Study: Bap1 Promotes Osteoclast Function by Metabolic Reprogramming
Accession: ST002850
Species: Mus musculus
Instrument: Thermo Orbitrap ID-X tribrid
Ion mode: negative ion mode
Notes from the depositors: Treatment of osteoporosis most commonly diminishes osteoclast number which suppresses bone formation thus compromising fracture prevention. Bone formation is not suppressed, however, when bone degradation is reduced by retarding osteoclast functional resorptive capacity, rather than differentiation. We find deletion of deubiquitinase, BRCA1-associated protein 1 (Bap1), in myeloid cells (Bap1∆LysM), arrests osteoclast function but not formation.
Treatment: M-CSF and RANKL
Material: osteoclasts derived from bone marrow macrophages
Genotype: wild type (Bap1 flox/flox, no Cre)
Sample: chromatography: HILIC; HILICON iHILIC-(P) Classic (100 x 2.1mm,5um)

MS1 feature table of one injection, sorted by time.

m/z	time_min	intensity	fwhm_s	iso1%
331.163	2.39	6.5e3	19	-
140.919	2.39	4.1e3	26	-
142.917	2.39	3.5e3	7	-
395.133	2.42	3.4e4	19	20
346.015	2.42	1.3e4	22	-
331.078	2.42	4.9e3	22	-
77.014	2.42	4.9e3	24	-
97.066	2.42	3.6e3	54	-
118.030	2.42	2.8e3	7	-
78.919	2.45	3.6e4	20	-
134.057	2.45	2.0e4	15	-
137.986	2.45	9.4e3	22	-
134.066	2.45	6.0e3	15	-
74.991	2.45	5.2e3	41	-
636.167	2.45	4.8e3	20	-
332.062	2.45	4.3e3	24	-
69.009	2.45	4.2e3	13	-
102.020	2.47	2.1e4	12	-
134.035	2.47	1.3e4	8	-
348.014	2.47	1.1e4	22	-
108.033	2.47	7.9e3	7	-
117.021	2.47	6.9e3	17	-
130.041	2.47	4.6e3	20	-
315.083	2.47	4.0e3	24	-
523.228	2.47	2.2e3	17	-
173.497	2.50	2.6e4	10	-
329.085	2.50	1.4e4	22	-
134.513	2.50	6.5e3	20	-
133.583	2.50	6.4e3	13	-
313.092	2.50	5.8e3	12	-
353.183	2.50	4.8e3	12	-
413.143	2.50	3.9e3	20	-
133.039	2.50	3.8e3	24	-
282.252	2.50	3.1e3	15	-
91.023	2.50	2.8e3	12	-
395.131	2.53	3.6e4	12	-
91.040	2.53	1.9e4	7	-
114.020	2.53	1.9e4	13	-
555.171	2.53	1.5e4	13	-
346.017	2.53	1.2e4	22	-
348.013	2.53	1.2e4	15	-
267.087	2.53	8.9e3	15	-
477.180	2.53	7.1e3	19	-
84.009	2.53	6.7e3	15	-
169.850	2.53	5.8e3	19	-
327.107	2.53	5.5e3	17	-
364.066	2.53	4.2e3	15	-
343.163	2.53	3.1e3	19	-
366.014	2.53	2.9e3	12	-
308.125	2.53	2.8e3	78	-
134.055	2.56	2.0e4	15	-
134.040	2.56	1.2e4	10	-
555.164	2.56	8.2e3	20	-
542.172	2.56	7.4e3	24	-
71.014	2.56	6.6e3	27	-
132.013	2.56	6.0e3	12	-
310.093	2.56	5.2e3	15	-
132.031	2.56	4.2e3	15	-
253.087	2.56	3.0e3	29	-
134.053	2.59	3.0e4	17	-
288.072	2.59	2.1e4	24	-
173.495	2.59	1.7e4	20	-
134.058	2.59	1.3e4	19	-
540.173	2.59	7.9e3	17	-
100.040	2.59	5.8e3	42	-
326.057	2.59	5.4e3	15	-
134.033	2.59	4.6e3	12	-
401.144	2.59	3.6e3	8	-
116.934	2.61	2.0e4	29	-
329.086	2.61	1.5e4	19	-
467.224	2.61	1.2e4	10	34
637.163	2.61	1.1e4	12	54
540.179	2.61	1.1e4	24	-
173.082	2.61	5.3e3	12	-
197.043	2.61	4.9e3	12	-
106.029	2.61	4.6e3	8	-
808.274	2.61	3.2e3	7	-
541.169	2.64	2.8e4	22	37
195.045	2.64	8.2e3	29	-
637.156	2.64	7.5e3	15	-
366.015	2.64	4.4e3	10	-
127.040	2.64	3.5e3	57	-
151.061	2.64	2.8e3	14	-
448.040	2.67	6.1e3	15	-
159.077	2.70	1.2e4	24	-
118.030	2.70	2.0e3	68	-
467.227	2.73	1.1e4	50	-
448.043	2.73	7.3e3	9	-
372.105	2.73	6.6e3	7	-
517.149	2.73	4.2e3	9	-
241.108	2.73	2.7e3	42	-
132.020	2.73	2.4e3	63	-
199.134	2.73	1.8e3	28	-
306.058	2.76	2.9e4	9	-
91.030	2.76	2.8e4	10	-
487.131	2.76	2.0e4	10	17
510.161	2.76	1.8e4	10	-
322.988	2.76	1.7e4	18	15
518.143	2.76	1.3e4	9	-
82.030	2.76	7.3e3	35	-
265.045	2.76	6.0e3	9	-
111.022	2.76	5.6e3	9	-
144.975	2.76	4.7e3	17	-
425.014	2.76	4.6e3	12	-
454.151	2.76	4.3e3	7	-
289.068	2.76	4.1e3	16	-
173.046	2.76	3.9e3	19	-
390.115	2.76	3.8e3	16	-
141.021	2.76	3.6e3	17	-
595.145	2.76	3.5e3	12	-
118.927	2.76	3.2e3	16	-
125.024	2.76	2.6e3	26	-
105.046	2.76	2.4e3	59	-
141.067	2.76	2.0e3	36	-
267.099	2.76	1.6e3	23	-
286.068	2.79	2.8e4	12	9
135.894	2.79	7.5e3	5	-
140.035	2.79	6.6e3	16	-
94.030	2.79	5.7e3	23	-
495.117	2.79	5.5e3	14	-
497.236	2.79	2.6e3	26	-
127.076	2.79	2.1e3	55	-
524.249	2.79	1.7e3	30	-
151.040	2.79	1.4e3	14	-
110.025	2.82	3.1e4	16	-
194.906	2.82	2.7e4	12	-
303.083	2.82	1.8e4	14	-
518.147	2.82	1.1e4	16	-
117.929	2.82	1.1e4	37	-
200.056	2.82	9.8e3	16	-
495.119	2.82	9.1e3	9	-
152.035	2.82	9.0e3	16	-
122.025	2.82	7.0e3	17	-
243.069	2.82	6.0e3	10	-
301.021	2.82	5.1e3	7	-
244.060	2.82	4.5e3	10	-
360.998	2.82	3.4e3	16	-
103.004	2.82	3.2e3	21	-
396.072	2.82	3.1e3	12	-
324.048	2.82	3.0e3	10	-
215.056	2.82	2.9e3	10	-
127.897	2.82	2.4e3	19	-
511.254	2.82	2.4e3	10	-
245.078	2.82	2.1e3	9	-
120.066	2.82	1.9e3	7	-
91.023	2.82	1.8e3	12	-
227.165	2.82	1.6e3	10	-
274.105	2.82	1.4e3	20	-
126.020	2.82	1.3e3	10	-
98.967	2.84	2.2e4	5	-
96.977	2.84	1.9e4	21	-
324.986	2.84	1.8e4	16	10
99.926	2.84	1.5e4	29	-
279.047	2.84	5.8e3	7	-
155.071	2.84	4.4e3	21	-
154.087	2.84	4.0e3	46	-
279.051	2.84	3.4e3	14	-
101.036	2.84	3.1e3	24	-
686.140	2.84	2.8e3	21	-
168.050	2.84	2.8e3	48	-
97.066	2.84	2.7e3	46	-
111.009	2.84	2.6e3	19	-
213.150	2.84	2.4e3	59	-
129.031	2.84	2.0e3	43	-
107.050	2.84	2.0e3	46	-
182.046	2.84	1.7e3	16	-
179.055	2.84	1.4e3	14	-
93.010	2.87	3.4e4	12	-
116.934	2.87	1.7e4	23	-
467.227	2.87	1.2e4	43	-
135.945	2.87	9.0e3	41	-
94.925	2.87	8.7e3	7	-
108.045	2.87	3.3e3	25	-
103.015	2.87	3.2e3	18	-
280.036	2.87	2.7e3	14	-
100.926	2.87	2.7e3	18	-
297.243	2.87	2.6e3	55	-
146.025	2.87	2.6e3	83	-
146.926	2.87	2.4e3	47	-
184.062	2.87	2.2e3	39	-
133.051	2.87	2.2e3	39	-
69.760	2.87	1.8e3	12	-
167.837	2.90	6.2e3	30	-
169.834	2.90	5.8e3	30	-
383.012	2.90	4.8e3	16	-
342.567	2.90	4.7e3	28	-
169.087	2.90	3.1e3	44	-
300.040	2.90	2.8e3	14	-
156.946	2.90	2.1e3	12	-
99.009	2.90	2.0e3	14	-
144.045	2.90	1.9e3	28	-
385.010	2.90	1.7e3	9	-
72.993	2.90	1.6e3	19	-
345.141	2.90	1.4e3	9	-
285.271	2.90	1.3e3	10	-
95.980	2.93	2.7e4	16	-
141.021	2.93	3.4e3	11	-
145.062	2.93	2.7e3	52	-
172.021	2.93	2.7e3	23	-
171.831	2.93	2.4e3	9	-
303.233	2.93	2.1e3	30	-
192.911	2.93	2.1e3	27	-
117.046	2.93	1.9e3	18	-
130.931	2.96	2.1e4	36	-
189.088	2.96	1.2e4	46	-
170.024	2.96	6.9e3	25	-
138.890	2.96	3.9e3	34	-
299.202	2.96	3.8e3	21	-
110.036	2.96	3.5e3	20	-
303.063	2.96	2.4e3	27	-
406.040	2.96	2.4e3	9	-
171.832	2.96	1.8e3	25	-
137.892	2.99	1.7e4	30	-
193.072	2.99	4.1e3	11	-
96.960	2.99	2.8e3	66	-
277.129	2.99	2.5e3	63	-
291.145	2.99	2.1e3	43	-
287.137	2.99	2.1e3	26	-
229.108	2.99	1.8e3	40	-
160.040	2.99	1.4e3	16	-
92.928	3.02	2.5e4	13	-
132.900	3.02	1.8e4	18	-
99.926	3.02	1.5e4	20	-
135.066	3.02	3.1e3	18	-
686.145	3.02	1.3e3	23	-
112.052	3.05	2.8e4	61	-
585.345	3.05	4.5e3	11	-
621.314	3.05	4.3e3	22	-
244.094	3.05	2.9e3	62	-
158.036	3.05	1.3e3	22	-
93.009	3.08	3.4e4	13	-
195.906	3.08	5.9e3	29	-
621.322	3.08	5.8e3	7	-
288.909	3.08	3.2e3	22	-
156.998	3.08	2.9e3	20	-
468.230	3.08	2.9e3	36	-
233.103	3.08	2.7e3	47	-
272.884	3.08	2.7e3	30	-
246.110	3.08	2.0e3	52	-
271.119	3.08	1.9e3	29	-
247.119	3.08	1.7e3	27	-
219.087	3.08	1.5e3	25	-
145.041	3.08	1.2e3	13	-
162.042	3.11	2.0e4	18	-
229.049	3.11	5.7e3	25	-
139.051	3.11	3.3e3	150	-
153.007	3.11	2.8e3	16	-
133.041	3.11	2.7e3	61	-
278.928	3.11	2.6e3	40	-
153.869	3.11	2.2e3	32	-
289.130	3.11	2.2e3	42	-
231.045	3.11	2.2e3	20	-
185.057	3.11	1.8e3	40	-
255.241	3.11	1.8e3	13	-
245.093	3.11	1.8e3	20	-
213.077	3.11	1.7e3	16	-
87.020	3.11	1.4e3	14	-
302.929	3.11	1.3e3	9	-
114.936	3.14	3.3e4	50	-
92.928	3.14	3.0e4	7	-
187.072	3.14	4.0e3	41	-
187.061	3.14	2.5e3	57	-
406.041	3.14	2.4e3	13	-
165.067	3.14	1.9e3	57	-
185.155	3.14	1.7e3	22	-
170.046	3.14	1.5e3	13	-
119.036	3.17	3.6e3	18	-
189.077	3.17	2.6e3	38	-
440.872	3.17	2.4e3	22	-
136.991	3.17	1.9e3	11	-
341.137	3.17	1.8e3	13	-
205.072	3.17	1.7e3	39	-
220.147	3.17	1.7e3	18	-
439.877	3.17	1.7e3	11	-
152.046	3.17	1.6e3	20	-
147.045	3.20	1.2e4	7	-
170.997	3.20	7.5e3	57	-
311.169	3.20	4.4e3	52	-
185.118	3.20	2.3e3	43	-
137.024	3.20	2.1e3	54	-
177.077	3.20	2.1e3	34	-
166.009	3.20	2.0e3	23	-
231.087	3.20	2.0e3	49	-
159.031	3.20	1.8e3	47	-
294.029	3.20	1.7e3	14	-
129.067	3.20	1.7e3	42	-
228.205	3.20	1.7e3	22	-
315.905	3.20	1.6e3	18	-
497.234	3.23	2.0e3	13	-
186.113	3.23	1.9e3	45	-
317.160	3.23	1.8e3	36	-
233.924	3.23	1.5e3	20	-
203.051	3.26	4.1e3	11	-
330.155	3.26	1.9e3	27	-
229.145	3.26	1.8e3	22	-
169.062	3.26	1.8e3	22	-
76.970	3.29	2.9e4	44	-
105.019	3.29	2.4e4	9	-
132.868	3.29	2.3e4	30	-
147.045	3.29	1.6e4	13	-
201.053	3.29	1.2e4	11	-
199.038	3.29	5.9e3	18	-
141.021	3.29	4.4e3	18	-
417.180	3.29	4.0e3	38	-
247.061	3.29	3.7e3	20	-
164.075	3.29	3.2e3	20	-
486.257	3.29	2.8e3	13	-
269.051	3.29	2.6e3	9	-
265.148	3.29	2.3e3	46	-
431.198	3.29	2.3e3	36	-
340.171	3.29	1.9e3	14	-
419.177	3.29	1.7e3	20	-
145.052	3.29	1.4e3	20	-
155.035	3.29	1.2e3	14	-
93.009	3.32	3.3e4	9	-
132.954	3.32	2.0e4	64	-
203.067	3.32	1.8e4	38	-
138.031	3.32	5.3e3	73	-
435.249	3.32	4.5e3	18	-
468.230	3.32	2.7e3	20	-
138.056	3.32	2.6e3	43	-
202.028	3.32	2.6e3	40	-
134.898	3.32	2.0e3	23	-
94.005	3.32	1.6e3	9	-
235.073	3.32	1.6e3	16	-
150.887	3.32	1.6e3	40	-
299.150	3.32	1.3e3	18	-
714.334	3.35	6.9e3	24	36
199.061	3.35	1.3e3	20	-
83.025	3.38	3.4e4	9	-
151.026	3.38	2.6e4	11	-
117.030	3.38	4.6e3	45	-
85.004	3.38	4.5e3	53	-
170.082	3.38	2.7e3	83	-
297.153	3.38	2.7e3	9	-
125.024	3.38	2.3e3	15	-
157.025	3.38	2.3e3	47	-
203.092	3.38	2.2e3	31	-
148.007	3.38	1.9e3	27	-
243.160	3.38	1.7e3	33	-
89.025	3.41	3.0e4	5	-
200.048	3.41	2.6e4	25	-
276.932	3.41	2.2e4	40	-
202.045	3.41	1.6e4	25	-
74.025	3.41	1.6e4	7	-
258.921	3.41	1.6e4	45	-
173.057	3.41	1.5e4	47	-
226.083	3.41	1.0e4	14	-
239.044	3.41	9.5e3	34	-
399.272	3.41	6.4e3	20	-
216.099	3.41	4.5e3	24	-
226.012	3.41	4.4e3	11	-
277.931	3.41	3.7e3	29	-
241.041	3.41	3.6e3	31	-
166.051	3.41	3.6e3	73	-
122.036	3.41	3.0e3	83	-
433.897	3.41	1.8e3	25	-
208.993	3.41	1.8e3	16	-
161.082	3.41	1.7e3	34	-
187.003	3.41	1.7e3	13	-
162.031	3.41	1.6e3	54	-
111.009	3.41	1.5e3	14	-
172.098	3.41	1.4e3	32	-
119.947	3.41	1.3e3	15	-
430.194	3.44	1.2e4	36	-
329.922	3.44	1.1e4	36	-
209.934	3.44	9.2e3	45	21
714.326	3.44	8.5e3	22	29
339.167	3.44	8.4e3	43	-
232.925	3.44	7.4e3	49	-
275.935	3.44	5.5e3	68	-
286.912	3.44	5.5e3	40	-
257.925	3.44	4.6e3	42	-
375.144	3.44	4.3e3	39	-
434.892	3.44	3.8e3	18	46
238.109	3.44	3.7e3	82	-
201.077	3.44	3.2e3	15	-
363.572	3.44	3.1e3	11	-
259.921	3.44	3.1e3	43	-
336.899	3.44	2.8e3	49	-
153.030	3.44	2.8e3	48	-
728.155	3.44	2.6e3	27	-
252.023	3.44	2.0e3	9	-
235.954	3.44	1.9e3	40	-
271.228	3.44	1.6e3	27	-
353.136	3.44	1.3e3	16	-
303.233	3.44	1.3e3	16	-
89.024	3.47	2.9e4	13	-
196.065	3.47	2.2e4	38	-
312.908	3.47	2.2e4	38	22
311.912	3.47	6.4e3	20	-
96.922	3.47	5.7e3	50	-
305.018	3.47	4.3e3	34	-
356.662	3.47	3.9e3	29	65
486.258	3.47	3.9e3	16	-
110.899	3.47	3.2e3	23	-
74.940	3.47	2.6e3	18	-
728.146	3.47	2.6e3	33	-
118.900	3.47	2.2e3	30	-
380.906	3.47	2.2e3	40	-
